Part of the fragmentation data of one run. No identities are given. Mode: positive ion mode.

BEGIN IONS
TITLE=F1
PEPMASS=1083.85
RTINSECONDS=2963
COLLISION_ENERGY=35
618.354 10
938.180 100
965.427 44
1047.430 25
END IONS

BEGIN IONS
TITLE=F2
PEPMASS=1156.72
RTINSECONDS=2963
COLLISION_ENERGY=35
365.142 10
529.765 11
581.500 15
657.791 7
677.567 27
705.578 10
792.623 20
794.446 16
810.671 9
839.690 42
873.580 13
907.615 6
911.451 100
943.910 21
984.354 13
994.757 9
1003.611 14
1036.489 31
1041.762 52
1063.937 43
1104.080 15
1112.706 6
1118.944 91
1139.093 45
END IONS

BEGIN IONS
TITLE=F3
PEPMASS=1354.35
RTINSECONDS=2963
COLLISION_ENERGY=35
544.502 6
647.586 10
776.407 6
797.519 4
856.683 31
1009.982 15
1043.625 14
1184.810 29
1204.914 52
1224.651 12
1262.635 22
1264.014 29
1267.132 100
1272.869 9
1280.557 95
1295.195 5
1310.860 6
1331.417 10
1338.509 12
1339.185 25
1348.863 9
END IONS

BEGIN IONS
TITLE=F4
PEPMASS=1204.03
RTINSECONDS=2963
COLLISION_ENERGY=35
384.754 8
437.785 11
607.990 15
646.545 9
674.761 8
703.304 19
706.527 9
732.719 11
741.287 16
752.518 23
755.552 7
784.438 8
788.809 7
819.385 10
835.143 7
841.395 11
860.703 17
862.057 6
863.621 10
904.948 10
935.517 15
965.772 23
975.729 22
977.717 11
1020.214 7
1034.994 14
1039.749 9
1064.510 16
1084.187 26
1086.803 29
1090.802 20
1118.952 7
1153.781 10
1171.987 71
1175.504 16
1186.959 100
END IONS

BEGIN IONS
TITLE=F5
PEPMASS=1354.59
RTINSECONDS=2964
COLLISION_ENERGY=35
656.864 9
1151.606 30
1172.870 42
1192.556 28
1195.626 23
1221.370 15
1225.587 43
1236.794 25
1273.770 34
1306.040 30
1334.300 100
1335.894 9
END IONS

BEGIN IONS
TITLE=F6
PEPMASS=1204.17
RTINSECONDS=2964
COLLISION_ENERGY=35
337.191 10
452.519 33
512.460 11
518.399 17
565.479 8
600.212 17
640.176 12
674.175 19
702.511 6
719.804 13
720.711 28
788.720 38
789.745 43
810.070 17
826.406 21
849.493 21
857.053 38
907.511 15
930.718 10
963.625 36
989.549 23
990.727 43
1022.718 28
1058.839 15
1064.622 16
1072.546 49
1089.455 24
1105.976 41
1106.821 12
1143.810 35
1145.646 17
1174.948 12
1175.961 17
1176.617 21
1186.677 100
1187.355 17
END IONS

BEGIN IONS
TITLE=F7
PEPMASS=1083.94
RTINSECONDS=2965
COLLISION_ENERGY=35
429.381 10
690.533 18
707.131 22
742.956 100
816.542 16
970.478 100
1016.174 88
1026.883 70
1038.557 40
1055.325 60
1056.725 15
END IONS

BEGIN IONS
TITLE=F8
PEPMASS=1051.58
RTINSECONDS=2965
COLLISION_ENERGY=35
798.667 100
1023.735 72
END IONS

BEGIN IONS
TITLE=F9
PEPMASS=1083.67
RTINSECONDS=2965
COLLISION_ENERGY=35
610.103 100
END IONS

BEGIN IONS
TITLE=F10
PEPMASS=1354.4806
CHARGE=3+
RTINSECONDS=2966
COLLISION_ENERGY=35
1484.781 2
1764.403 6
1821.010 3
1831.719 4
1835.422 3
1837.748 5
1842.944 29
1874.428 2
1876.911 15
1903.827 4
1904.474 5
1911.724 8
1915.580 9
1918.895 3
1925.171 3
1926.400 3
1935.010 5
1936.852 3
1942.411 3
1945.817 2
1953.553 2
1957.060 3
1958.852 10
1961.774 100
1967.208 2
1978.337 12
1981.919 5
1986.104 8
1987.811 2
1989.972 3
1991.739 2
1993.328 23
1994.141 34
1996.409 3
1997.692 42
1999.679 7
END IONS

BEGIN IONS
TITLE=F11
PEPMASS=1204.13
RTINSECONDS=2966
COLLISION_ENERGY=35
625.519 27
694.621 15
719.862 6
720.702 26
729.735 21
757.957 37
778.369 6
779.094 13
814.163 40
861.599 16
863.801 66
894.708 31
898.858 32
918.550 11
976.399 12
988.620 8
1004.875 11
1067.727 7
1097.937 58
1103.407 57
1151.792 40
1176.767 9
1179.345 41
1185.140 33
1186.586 100
1187.329 19
END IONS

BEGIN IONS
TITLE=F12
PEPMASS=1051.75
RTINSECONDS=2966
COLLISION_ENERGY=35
570.065 93
624.394 22
637.471 86
667.206 51
694.222 33
903.825 40
909.611 11
939.307 53
1018.040 51
1020.731 100
END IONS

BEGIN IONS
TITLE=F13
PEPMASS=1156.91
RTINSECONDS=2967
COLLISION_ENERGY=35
484.290 43
621.329 15
860.215 9
936.170 37
981.342 27
994.725 38
1011.366 33
1048.370 23
1069.530 13
1091.100 29
1104.794 100
1113.929 19
1139.458 30
END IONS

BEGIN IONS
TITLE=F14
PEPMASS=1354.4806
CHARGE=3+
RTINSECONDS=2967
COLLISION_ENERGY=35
1213.436 8
1273.943 7
1307.525 8
1325.612 23
1336.829 7
1338.934 8
1383.657 8
1391.574 14
1419.667 21
1441.854 18
1473.305 9
1484.953 25
1491.860 14
1562.174 26
1697.983 8
1876.495 10
1883.900 19
1887.567 8
1898.112 10
1912.838 79
1924.421 19
1933.842 8
1937.355 8
1959.446 7
1961.322 16
1965.973 41
1974.246 10
1976.816 28
1977.634 9
1978.807 21
1983.527 41
1985.925 19
1988.469 11
1991.497 7
1992.694 100
1993.576 8
END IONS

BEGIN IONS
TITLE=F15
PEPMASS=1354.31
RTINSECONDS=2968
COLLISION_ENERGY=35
431.963 9
517.599 20
539.131 18
657.735 9
781.335 20
1099.520 10
1105.191 21
1248.278 58
1262.924 13
1309.277 5
1325.284 87
1335.762 100
END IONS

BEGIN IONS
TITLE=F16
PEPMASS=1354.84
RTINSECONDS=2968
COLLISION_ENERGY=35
775.490 7
783.317 6
898.752 6
940.971 12
1094.920 7
1099.115 6
1105.831 80
1148.318 21
1151.306 31
1152.455 16
1153.681 9
1161.351 10
1196.064 6
1206.024 7
1227.180 6
1238.426 8
1240.087 17
1245.387 10
1259.080 11
1267.199 10
1273.458 19
1274.266 25
1279.206 6
1289.585 29
1300.761 13
1302.415 41
1310.878 23
1312.084 32
1313.663 6
1320.543 47
1323.086 10
1324.460 7
1325.656 71
1332.874 19
1337.109 22
1339.053 100
END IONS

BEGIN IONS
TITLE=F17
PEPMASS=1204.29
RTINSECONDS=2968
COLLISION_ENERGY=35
777.761 42
1180.509 45
1185.641 100
1187.627 52
END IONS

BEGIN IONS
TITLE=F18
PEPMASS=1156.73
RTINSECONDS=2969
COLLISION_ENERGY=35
610.013 48
904.226 21
910.857 27
925.287 13
978.678 50
1009.462 11
1053.532 100
1125.457 8
1136.608 77
END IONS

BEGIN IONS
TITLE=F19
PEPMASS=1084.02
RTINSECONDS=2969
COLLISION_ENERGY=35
522.319 35
524.245 12
644.627 19
683.518 50
690.290 56
719.230 43
749.446 12
758.392 15
819.788 47
873.841 32
924.725 100
985.175 64
1026.688 38
1055.625 21
END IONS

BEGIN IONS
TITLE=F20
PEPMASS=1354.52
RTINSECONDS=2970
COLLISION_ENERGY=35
441.471 7
649.302 6
672.971 23
691.484 14
692.519 17
848.468 27
925.395 14
953.094 15
1094.756 21
1095.852 9
1132.613 96
1151.754 48
1164.543 13
1183.348 13
1225.457 100
1232.148 9
1237.054 38
1249.428 9
1250.166 18
1265.128 20
1265.922 7
1273.884 31
1288.003 18
1289.863 51
1307.932 37
1310.590 20
1320.500 70
1323.296 26
1324.833 26
1336.773 18
1339.109 9
1343.131 4
END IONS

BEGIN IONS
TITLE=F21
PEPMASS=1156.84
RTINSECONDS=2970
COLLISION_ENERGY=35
373.046 4
479.879 15
491.212 10
589.781 3
666.594 18
717.805 6
782.805 9
806.509 22
835.479 12
921.312 6
958.720 16
966.460 8
1132.064 17
1133.349 100
1134.733 8
1139.431 13
END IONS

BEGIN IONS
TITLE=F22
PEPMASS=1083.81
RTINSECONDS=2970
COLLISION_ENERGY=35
725.838 15
769.004 20
858.601 61
986.365 77
1004.177 73
1029.947 100
1065.845 49
END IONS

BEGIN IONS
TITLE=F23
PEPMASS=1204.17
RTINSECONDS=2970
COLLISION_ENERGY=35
547.301 6
549.615 3
552.410 4
625.631 3
638.820 5
654.686 2
730.897 11
743.757 4
760.250 2
788.536 3
823.858 2
898.584 3
899.729 9
941.356 9
952.473 16
977.597 3
992.189 3
993.801 22
1051.623 7
1059.298 9
1064.668 2
1074.143 3
1094.886 1
1098.196 7
1104.495 26
1105.436 12
1135.260 42
1137.520 2
1140.818 3
1151.408 2
1152.808 8
1154.896 7
1171.537 100
1172.486 13
1174.137 3
1186.576 9
END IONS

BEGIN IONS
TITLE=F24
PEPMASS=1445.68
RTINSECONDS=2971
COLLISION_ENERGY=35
625.803 10
641.444 6
712.915 7
731.106 7
780.713 12
977.023 7
1006.702 12
1151.853 16
1204.062 22
1238.599 100
1254.776 4
1264.781 15
1266.183 33
1281.658 24
1284.197 6
1308.391 23
1313.057 58
1346.535 15
1415.320 17
1417.153 33
1417.965 23
1427.693 15
END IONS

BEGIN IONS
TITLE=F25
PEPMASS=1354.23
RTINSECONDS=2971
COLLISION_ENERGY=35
672.361 35
905.359 8
1054.107 24
1085.594 43
1109.540 100
1120.732 30
1200.783 58
1312.608 12
1335.651 18
END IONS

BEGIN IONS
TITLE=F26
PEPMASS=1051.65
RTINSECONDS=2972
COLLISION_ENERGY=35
633.456 44
861.218 22
893.484 28
944.996 100
952.156 38
1034.123 73
END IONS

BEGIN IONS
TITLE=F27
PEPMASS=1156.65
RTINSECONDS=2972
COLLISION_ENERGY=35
612.896 7
628.759 4
635.170 21
663.802 9
846.655 9
876.516 5
884.477 10
960.157 19
1045.664 17
1056.712 23
1057.834 9
1079.636 33
1098.254 18
1130.177 100
END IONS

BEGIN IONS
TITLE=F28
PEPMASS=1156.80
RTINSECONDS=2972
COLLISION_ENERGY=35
402.488 6
459.293 8
563.066 5
567.178 5
645.421 34
691.803 10
714.819 9
898.863 18
924.839 18
978.062 21
1004.337 100
1041.687 11
1063.667 29
1065.743 6
1088.312 23
1090.997 13
1098.844 44
1112.275 22
1117.429 48
1133.238 35
END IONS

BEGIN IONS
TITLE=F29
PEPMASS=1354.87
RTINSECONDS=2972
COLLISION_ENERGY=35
792.371 9
1031.177 11
1077.770 7
1094.927 9
1096.923 9
1105.437 29
1106.109 7
1114.397 7
1151.894 21
1197.143 15
1204.307 9
1236.968 12
1238.177 29
1243.942 13
1262.880 20
1274.206 22
1278.879 23
1282.855 12
1296.040 19
1298.235 18
1299.696 7
1302.406 10
1308.564 12
1310.141 13
1312.283 8
1316.585 13
1320.590 11
1322.315 8
1323.420 42
1325.612 100
1326.404 7
1328.295 18
1334.277 12
1336.732 37
1338.908 39
1339.586 7
END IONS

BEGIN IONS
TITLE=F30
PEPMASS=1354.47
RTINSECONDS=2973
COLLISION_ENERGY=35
647.045 66
1031.073 39
1335.677 100
END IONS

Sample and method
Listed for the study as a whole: food metagenome, blank sample
Acquired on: LTQ-FT (Thermo Fisher Scientific)
Run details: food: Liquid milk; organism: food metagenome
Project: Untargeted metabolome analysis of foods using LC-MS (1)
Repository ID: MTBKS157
